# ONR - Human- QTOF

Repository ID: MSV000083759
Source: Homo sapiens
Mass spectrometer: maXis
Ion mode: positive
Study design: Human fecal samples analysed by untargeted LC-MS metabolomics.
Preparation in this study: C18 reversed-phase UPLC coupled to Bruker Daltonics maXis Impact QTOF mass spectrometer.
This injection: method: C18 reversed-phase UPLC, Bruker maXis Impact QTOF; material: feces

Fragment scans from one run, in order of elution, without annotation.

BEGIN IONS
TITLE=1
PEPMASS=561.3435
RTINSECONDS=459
561.342 100
559.358 53
559.328 51
447.274 23
125.097 15
227.130 14
345.206 13
371.246 11
421.259 11
419.244 11
363.220 11
123.043 10
417.227 10
545.344 10
445.259 9
191.106 9
347.216 8
207.102 7
321.167 7
377.231 7
249.148 7
505.320 7
321.205 7
177.089 6
171.106 6
235.136 6
249.111 6
415.231 6
153.092 6
346.209 6
558.349 6
501.288 6
213.113 6
333.205 6
139.075 6
211.094 6
END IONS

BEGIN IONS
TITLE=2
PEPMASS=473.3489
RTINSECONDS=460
473.347 100
471.314 3
161.096 2
211.154 2
173.097 2
470.326 1
133.105 1
119.087 1
135.119 1
95.086 1
149.130 1
147.120 1
331.239 1
217.161 1
97.100 1
341.208 1
121.102 1
125.095 1
179.141 1
291.163 1
139.078 1
319.223 1
145.108 1
END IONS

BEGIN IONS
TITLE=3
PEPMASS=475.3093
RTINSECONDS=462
473.348 100
475.309 51
473.298 11
472.311 4
472.800 3
95.088 3
133.101 2
163.114 2
119.087 2
135.081 2
177.090 2
191.109 2
315.190 2
305.210 2
189.113 2
205.123 1
361.198 1
235.105 1
149.136 1
217.094 1
151.110 1
97.103 1
134.103 1
END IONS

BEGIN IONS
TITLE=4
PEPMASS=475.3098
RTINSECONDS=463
475.309 100
473.348 87
473.295 16
121.099 5
107.086 5
472.317 4
125.096 4
472.284 4
317.213 3
361.243 3
359.223 3
109.065 3
161.131 3
345.243 3
159.117 3
185.129 3
95.050 2
95.089 2
301.186 2
205.116 2
207.099 2
133.104 2
END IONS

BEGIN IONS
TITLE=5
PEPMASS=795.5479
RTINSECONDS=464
795.550 100
793.462 12
792.461 5
227.128 2
609.334 2
345.242 1
791.447 1
733.446 1
293.214 1
473.289 1
123.041 1
493.288 1
465.242 1
437.222 1
251.203 1
135.117 1
151.114 1
481.251 1
171.102 1
435.237 1
125.097 1
211.151 1
119.087 1
209.122 1
323.170 1
383.211 1
471.305 1
743.447 1
121.101 1
493.340 1
317.255 1
155.107 1
289.182 1
551.323 1
351.221 1
275.201 1
END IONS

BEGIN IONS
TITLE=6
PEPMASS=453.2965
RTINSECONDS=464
453.296 100
451.306 26
450.289 19
109.101 5
121.102 4
95.053 4
135.116 3
191.144 3
339.221 3
133.085 3
147.117 3
357.234 3
71.088 3
131.087 3
149.131 3
149.096 3
309.175 3
450.795 3
195.102 3
207.097 2
107.085 2
END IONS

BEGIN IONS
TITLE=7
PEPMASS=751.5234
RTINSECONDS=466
751.522 100
749.456 13
748.449 2
227.131 1
563.359 1
171.105 1
125.097 1
561.344 1
283.023 1
437.222 1
109.104 1
409.222 1
397.224 1
635.338 1
293.213 1
748.573 1
END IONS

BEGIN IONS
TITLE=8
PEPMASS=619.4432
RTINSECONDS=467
619.443 100
540.010 31
477.991 11
558.021 10
393.974 7
455.991 6
475.999 5
331.957 4
413.981 4
415.976 4
617.365 3
541.011 3
617.411 3
351.962 2
457.985 2
395.970 1
287.950 1
391.977 1
319.226 1
290.927 1
431.281 1
478.988 1
411.982 1
616.366 1
371.970 1
353.961 1
309.946 1
289.946 1
559.026 1
291.938 1
333.952 1
165.094 1
269.938 1
125.993 1
267.944 1
274.933 1
END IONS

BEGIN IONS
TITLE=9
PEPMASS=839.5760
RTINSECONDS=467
839.576 100
837.486 6
836.492 3
171.099 1
836.444 1
227.127 1
121.100 1
133.087 1
835.516 1
153.090 1
427.253 1
123.042 1
213.113 1
453.333 1
393.212 1
95.086 1
125.096 1
151.115 1
289.181 1
195.103 1
593.350 1
345.240 1
587.361 1
423.284 1
383.198 1
511.256 1
139.074 1
369.227 1
355.217 1
383.246 1
835.443 1
109.066 1
263.165 1
293.217 1
194.082 1
397.261 1
END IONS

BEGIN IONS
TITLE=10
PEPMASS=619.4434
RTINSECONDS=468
619.443 100
540.010 17
477.992 6
558.020 6
475.997 5
393.973 3
455.989 3
617.402 3
617.382 3
413.980 3
415.975 2
331.956 2
541.011 2
351.962 2
353.958 1
373.966 1
289.944 1
457.986 1
616.395 1
616.357 1
291.940 1
431.282 1
559.024 1
352.947 1
287.951 1
311.948 1
496.009 1
204.975 1
349.965 1
333.951 1
269.941 1
416.963 1
END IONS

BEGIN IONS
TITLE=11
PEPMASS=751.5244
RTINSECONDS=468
751.523 100
749.449 10
748.453 2
227.129 1
283.020 1
437.220 1
171.102 1
335.222 1
705.414 1
317.213 1
END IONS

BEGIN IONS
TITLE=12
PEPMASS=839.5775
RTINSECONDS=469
839.578 100
837.530 6
227.127 4
836.521 4
245.141 4
327.290 2
171.104 2
497.378 2
184.074 1
328.298 1
107.086 1
542.344 1
207.098 1
135.118 1
835.478 1
221.154 1
409.213 1
277.216 1
111.083 1
391.249 1
790.498 1
163.111 1
365.209 1
629.387 1
159.117 1
639.362 1
709.408 1
293.215 1
595.377 1
791.469 1
END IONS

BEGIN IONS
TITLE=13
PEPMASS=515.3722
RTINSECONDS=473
515.372 100
513.357 31
195.099 5
397.275 4
513.281 4
107.086 3
401.233 3
179.106 2
497.357 2
245.143 2
153.089 2
147.116 2
227.129 2
105.071 2
398.282 2
403.245 2
125.094 2
495.309 2
137.099 2
471.328 2
512.331 2
95.088 2
173.133 2
427.320 1
455.317 1
165.129 1
219.133 1
447.273 1
133.099 1
127.111 1
END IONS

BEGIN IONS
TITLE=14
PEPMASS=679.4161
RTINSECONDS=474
679.417 100
677.422 64
676.415 15
491.298 12
184.076 9
227.128 8
125.095 8
561.354 7
437.212 6
193.123 6
211.096 6
493.330 6
269.192 5
291.196 5
147.118 5
133.102 5
521.352 5
281.199 4
453.249 4
209.118 4
675.428 4
141.089 4
275.201 4
167.107 4
353.237 4
439.231 4
195.102 4
163.110 4
349.199 4
267.192 4
305.170 4
153.093 4
521.320 4
151.074 4
191.108 4
507.329 3
END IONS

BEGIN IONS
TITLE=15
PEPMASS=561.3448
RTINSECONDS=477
561.342 100
559.360 42
319.229 16
277.180 13
319.191 9
193.124 9
191.104 9
421.256 9
125.097 8
249.149 8
317.173 8
403.252 7
321.243 7
447.269 7
333.210 7
177.090 6
558.347 6
109.103 6
558.420 6
351.219 6
375.255 6
195.103 6
249.113 6
419.245 6
345.200 5
165.089 5
93.070 5
123.078 5
261.184 5
417.234 5
363.217 5
317.213 5
135.081 5
275.166 5
377.232 5
405.267 5
END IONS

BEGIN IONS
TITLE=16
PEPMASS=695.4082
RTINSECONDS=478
695.404 100
693.423 35
507.297 14
437.215 11
692.432 10
281.175 9
211.096 6
508.299 5
125.096 4
227.132 4
438.221 3
369.229 3
399.238 3
505.315 3
509.322 3
153.092 3
147.117 2
184.076 2
691.409 2
171.103 2
167.107 2
163.112 2
140.068 2
519.334 2
97.103 2
107.083 2
323.186 2
189.119 2
577.348 2
353.200 2
209.119 2
278.222 2
283.137 2
95.086 2
351.219 2
277.214 2
END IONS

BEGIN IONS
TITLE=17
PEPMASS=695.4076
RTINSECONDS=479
695.406 100
693.425 32
507.296 19
508.298 10
692.408 9
437.221 9
281.174 8
692.461 8
227.129 7
211.096 7
125.096 6
171.104 4
277.220 4
509.324 4
184.073 3
423.205 3
438.219 3
155.107 3
379.208 3
163.113 3
145.100 3
191.105 3
143.107 2
291.197 2
295.155 2
675.412 2
521.359 2
237.114 2
329.201 2
107.087 2
165.126 2
123.119 2
371.245 2
505.353 2
691.449 2
205.119 2
END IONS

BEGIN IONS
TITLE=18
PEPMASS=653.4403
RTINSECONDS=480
653.442 100
651.406 34
650.436 20
125.098 11
184.074 9
171.102 7
493.337 6
111.081 5
401.225 4
137.131 4
133.101 4
191.142 4
227.129 4
351.188 4
229.160 4
95.086 4
449.309 4
93.072 4
193.085 4
277.220 3
333.179 3
199.151 3
509.278 3
127.113 3
541.321 3
650.362 3
189.113 3
291.190 3
597.399 3
235.136 3
307.179 3
245.140 3
463.288 3
107.085 3
415.235 3
135.080 3
END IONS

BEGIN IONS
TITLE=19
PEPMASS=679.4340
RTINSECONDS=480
677.477 100
676.410 25
227.129 13
493.329 9
167.106 7
171.102 7
519.342 7
163.114 6
561.342 6
125.096 6
435.313 6
659.414 5
143.106 5
291.193 5
664.425 5
135.116 4
417.319 4
245.149 4
153.090 4
161.132 4
619.400 4
661.428 4
109.103 4
431.275 4
347.225 4
461.286 4
275.202 4
155.145 4
205.123 4
211.133 4
537.339 4
193.124 3
189.113 3
439.237 3
477.322 3
489.318 3
END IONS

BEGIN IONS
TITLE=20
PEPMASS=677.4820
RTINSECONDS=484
677.481 100
675.431 36
674.438 9
167.107 6
184.075 5
561.343 4
347.220 4
293.211 3
193.128 3
191.106 3
171.102 3
351.216 3
151.112 3
153.093 3
559.331 3
211.094 3
227.129 3
535.337 3
419.249 3
493.329 3
363.218 3
291.193 3
125.097 3
563.354 3
159.119 3
213.111 2
434.294 2
269.148 2
275.205 2
121.101 2
149.094 2
451.322 2
187.150 2
109.103 2
137.094 2
165.092 2
END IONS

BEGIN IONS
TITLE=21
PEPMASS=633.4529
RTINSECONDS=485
633.457 100
631.421 30
317.177 9
630.412 6
630.366 4
335.179 3
109.064 3
318.172 3
515.369 3
147.117 3
167.108 3
517.373 2
133.101 2
193.125 2
337.240 2
333.163 2
519.295 2
107.084 2
121.103 2
125.096 2
291.205 2
516.371 2
351.221 2
309.169 2
93.070 2
443.362 2
475.304 2
617.404 2
155.106 2
517.316 2
531.346 2
347.224 2
209.138 2
247.169 2
249.160 2
425.342 2
END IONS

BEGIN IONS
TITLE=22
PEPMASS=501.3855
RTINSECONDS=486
501.384 100
499.379 25
499.320 7
233.119 3
125.098 2
498.371 2
485.347 2
147.119 2
163.118 2
153.098 2
498.333 1
261.186 1
249.150 1
END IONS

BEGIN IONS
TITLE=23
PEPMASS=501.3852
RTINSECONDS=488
501.383 100
499.378 27
285.182 2
498.371 2
133.100 2
145.099 2
233.115 1
235.132 1
498.310 1
317.203 1
498.346 1
125.097 1
249.114 1
293.211 1
193.119 1
149.097 1
END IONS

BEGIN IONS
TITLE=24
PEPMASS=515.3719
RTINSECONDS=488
515.372 100
513.360 46
399.289 10
359.262 6
191.179 5
135.120 5
400.292 5
512.347 4
453.334 4
159.118 3
397.272 3
249.150 3
150.138 3
291.196 3
185.130 3
279.159 3
179.107 3
512.309 3
495.356 3
187.147 2
401.277 2
497.318 2
133.100 2
95.085 2
131.087 2
221.117 2
149.130 2
398.289 2
347.215 2
403.244 2
125.096 2
119.086 2
247.206 2
173.133 2
233.114 2
371.248 2
END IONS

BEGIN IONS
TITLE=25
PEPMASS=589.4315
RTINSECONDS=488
589.433 100
587.365 19
587.392 18
559.322 6
587.555 4
227.128 3
586.389 3
415.234 3
317.175 2
409.351 2
121.105 2
279.158 2
123.078 2
551.333 2
429.276 2
309.167 2
195.139 2
291.195 2
377.203 2
560.339 2
207.140 2
361.233 2
435.276 2
471.313 2
171.100 2
249.143 2
275.164 2
321.176 2
125.058 2
303.161 2
199.124 2
109.027 1
291.121 1
139.074 1
351.255 1
159.117 1
END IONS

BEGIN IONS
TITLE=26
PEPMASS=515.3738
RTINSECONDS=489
515.373 100
513.360 38
399.289 14
400.292 5
512.355 4
457.336 4
195.100 4
441.299 3
397.279 3
455.315 3
119.085 2
359.260 2
175.150 2
401.264 2
107.084 2
109.066 2
125.095 2
121.102 2
149.133 2
145.103 2
307.190 2
377.235 2
453.342 2
415.281 2
173.135 2
458.335 2
165.092 2
191.178 2
233.116 2
109.103 2
373.215 2
293.215 2
163.073 2
203.144 2
137.095 1
123.118 1
END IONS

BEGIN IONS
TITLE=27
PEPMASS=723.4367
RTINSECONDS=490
721.507 100
721.454 82
720.440 44
291.194 27
227.129 21
171.102 18
193.125 16
397.226 12
535.332 11
415.231 10
153.090 10
125.096 9
191.106 9
719.453 8
181.122 8
109.102 8
165.094 7
249.108 7
293.215 6
321.170 6
151.113 6
211.094 6
537.353 6
519.329 6
155.106 6
273.183 6
189.112 6
121.105 5
292.199 5
245.139 5
399.237 5
119.087 5
135.080 5
241.146 5
536.326 5
263.205 5
END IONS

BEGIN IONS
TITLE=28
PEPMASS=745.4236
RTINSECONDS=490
745.422 100
743.451 32
743.477 30
742.443 16
331.188 13
227.130 10
557.316 9
125.096 8
561.352 8
267.124 8
228.131 7
171.104 6
184.070 6
707.402 5
349.234 5
399.242 5
471.258 5
125.060 5
189.113 5
431.267 5
590.374 5
291.198 5
561.311 5
501.287 4
558.327 4
587.358 4
313.218 4
429.267 4
727.453 4
505.243 4
403.228 4
527.335 4
211.094 4
317.174 4
465.314 4
333.197 4
END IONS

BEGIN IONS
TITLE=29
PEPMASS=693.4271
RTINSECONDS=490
691.439 100
693.436 78
690.427 28
291.197 28
690.463 26
193.124 22
227.128 18
125.096 15
171.106 12
249.145 10
189.115 10
531.343 9
505.313 9
387.233 8
97.100 8
369.234 7
335.195 7
211.093 7
157.101 7
207.098 7
163.118 7
169.088 6
647.381 6
135.078 6
391.249 6
292.200 6
119.086 6
155.107 6
205.122 6
423.201 6
419.232 6
165.090 6
99.081 6
185.132 6
221.076 6
532.369 6
END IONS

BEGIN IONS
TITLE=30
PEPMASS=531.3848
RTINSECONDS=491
531.384 100
529.354 23
261.149 3
528.338 3
511.352 2
235.130 2
469.333 2
413.274 2
451.322 2
189.164 2
219.139 2
193.123 1
133.101 1
123.042 1
471.317 1
203.180 1
205.123 1
187.114 1
391.301 1
159.118 1
387.253 1
389.269 1
97.099 1
345.206 1
191.107 1
347.226 1
163.109 1
375.177 1
431.275 1
191.181 1
321.242 1
414.272 1
373.237 1
391.210 1
485.293 1
431.244 1
END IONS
